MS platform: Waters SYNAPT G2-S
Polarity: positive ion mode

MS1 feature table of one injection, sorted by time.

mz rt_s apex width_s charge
906.244 74 2.1e3 5 -
1055.272 74 1.3e3 4 -
874.247 74 1.0e3 8 -
982.258 76 1.3e3 4 1
131.013 76 1.9e3 25 -
1055.280 76 1.0e3 3 -
983.251 79 1.0e3 5 -
761.202 81 1.2e3 12 -
611.173 82 1.7e3 3 -
834.225 82 2.0e3 2 -
1097.297 82 1.0e3 14 -
1130.288 83 1.3e3 17 1
875.246 83 9.2e2 15 -
1128.289 83 9.6e2 12 -
1096.297 90 1.1e3 3 -
305.296 92 1.2e3 48 -
835.220 92 1.1e3 22 1
1128.289 92 1.0e3 1 -
1056.271 92 1.4e3 21 1
875.248 92 9.2e2 4 -
980.254 92 1.9e3 47 -
1023.277 92 1.1e3 10 -
948.264 93 1.3e3 20 -
981.255 93 1.7e3 27 -
907.238 94 1.9e3 36 -
1021.279 94 1.2e3 14 -
799.230 94 1.2e3 5 -
1097.297 97 9.3e2 6 -
1055.271 98 1.5e3 20 -
909.236 98 9.4e2 21 -
160.048 98 1.0e3 2 -
948.267 102 1.0e3 6 -
982.253 103 1.5e3 8 -
1022.280 103 1.3e3 25 -
761.205 103 1.1e3 4 -
834.229 103 9.6e2 6 -
514.523 106 1.5e3 37 -
873.246 107 1.6e3 12 -
875.246 107 1.1e3 11 -
537.153 107 1.0e3 3 -
